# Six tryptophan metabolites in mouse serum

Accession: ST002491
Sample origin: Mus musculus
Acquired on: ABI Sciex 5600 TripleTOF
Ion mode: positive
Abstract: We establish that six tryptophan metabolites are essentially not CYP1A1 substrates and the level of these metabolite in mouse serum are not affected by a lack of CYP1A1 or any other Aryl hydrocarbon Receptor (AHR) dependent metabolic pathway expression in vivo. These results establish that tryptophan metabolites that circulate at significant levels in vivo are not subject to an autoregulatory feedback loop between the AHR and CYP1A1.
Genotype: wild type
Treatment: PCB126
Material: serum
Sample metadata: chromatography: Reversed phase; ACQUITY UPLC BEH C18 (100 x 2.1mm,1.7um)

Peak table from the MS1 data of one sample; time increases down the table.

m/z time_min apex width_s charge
113.9629 4.36 1.1e3 304 -
672.4513 4.36 5.1e2 31 -
257.2477 4.36 4.9e2 162 -
470.3320 4.36 4.8e2 24 -
461.2730 4.36 4.4e2 36 -
432.2635 4.36 4.4e2 19 -
525.3285 4.36 3.8e2 50 -
241.8846 4.36 3.7e2 10 -
319.2108 4.36 3.6e2 40 -
622.4226 4.36 3.5e2 12 -
257.1026 4.36 3.0e2 24 -
403.2300 4.36 2.9e2 52 -
829.5534 4.36 2.9e2 24 -
616.4620 4.36 2.8e2 95 -
393.2966 4.36 2.8e2 59 -
341.0971 4.36 2.7e2 14 -
126.9679 4.36 2.4e2 40 -
234.9462 4.36 2.3e2 26 -
330.1616 4.36 2.2e2 38 -
128.9702 4.36 2.2e2 74 -
755.5094 4.36 2.2e2 48 -
599.3967 4.36 2.2e2 26 -
161.0968 4.36 1.8e2 26 -
102.0908 4.36 1.7e2 83 -
503.2817 4.40 7.8e2 21 -
700.4921 4.40 6.8e2 26 -
606.3910 4.40 4.4e2 36 -
687.4761 4.40 4.3e2 14 -
611.3638 4.40 4.2e2 19 -
156.9656 4.40 3.9e2 29 -
300.1531 4.40 3.6e2 14 -
564.3806 4.40 3.5e2 12 -
589.3543 4.40 3.5e2 69 -
479.3212 4.40 3.3e2 17 -
536.1465 4.40 3.2e2 21 -
388.2008 4.40 2.9e2 40 -
269.1004 4.40 2.8e2 52 -
294.1960 4.40 2.7e2 12 -
664.4314 4.40 2.4e2 36 -
365.2158 4.40 2.2e2 21 -
158.1535 4.40 2.2e2 83 -
236.9391 4.40 2.1e2 52 -
497.3308 4.40 2.0e2 14 -
98.9839 4.40 1.6e2 26 -
215.0915 4.40 1.6e2 21 -
553.3233 4.44 2.0e2 19 -
365.0847 4.48 8.6e2 17 1
305.1567 4.52 1.5e3 10 -
354.2480 4.52 2.6e2 86 -
315.1430 4.52 2.5e2 48 -
407.2633 4.52 1.9e2 26 -
562.3258 4.52 1.9e2 19 -
701.4922 4.52 1.7e2 38 -
259.1152 4.52 1.2e2 12 -
390.1869 4.56 1.4e3 14 -
257.9804 4.56 1.1e3 12 -
232.9765 4.56 1.1e3 12 1
325.0909 4.56 9.3e2 12 -
134.0595 4.56 9.1e2 12 -
292.9900 4.56 8.7e2 12 -
613.4101 4.56 7.1e2 10 -
655.4597 4.56 5.3e2 14 -
440.3211 4.56 4.5e2 10 -
582.3915 4.56 4.0e2 26 -
133.0505 4.56 3.1e2 12 -
384.2947 4.56 2.7e2 69 -
301.0761 4.56 2.7e2 14 -
98.9608 4.56 2.5e2 112 -
195.9126 4.56 2.4e2 50 -
576.3422 4.56 2.3e2 45 -
640.4339 4.56 2.3e2 10 -
589.3166 4.56 2.2e2 21 -
245.0021 4.56 2.0e2 10 -
358.1999 4.56 1.9e2 24 -
200.0973 4.56 1.3e2 36 -
308.9626 4.60 1.6e3 12 1
132.0437 4.60 7.1e2 12 -
277.0122 4.60 5.7e2 12 -
318.0388 4.60 2.8e2 12 -
286.1328 4.60 2.0e2 21 -
130.1585 4.67 5.2e2 33 -
377.1453 4.71 2.1e3 12 -
671.4476 4.71 4.1e2 12 -
653.4460 4.71 3.9e2 62 -
697.4361 4.71 3.4e2 29 -
379.2329 4.71 3.0e2 114 -
564.3802 4.71 2.8e2 57 -
172.9767 4.71 2.5e2 38 -
341.0945 4.71 2.3e2 26 -
324.2026 4.71 2.0e2 12 -
223.0948 4.71 1.6e2 21 -
322.1686 4.75 5.5e2 10 -
115.0751 4.75 4.6e2 12 -
595.4042 4.75 4.4e2 69 -
707.4482 4.75 3.9e2 12 -
163.0762 4.75 3.7e2 10 -
299.1798 4.75 3.5e2 10 -
669.4052 4.75 3.2e2 36 -
440.2873 4.75 3.0e2 12 -
365.2541 4.75 2.9e2 74 -
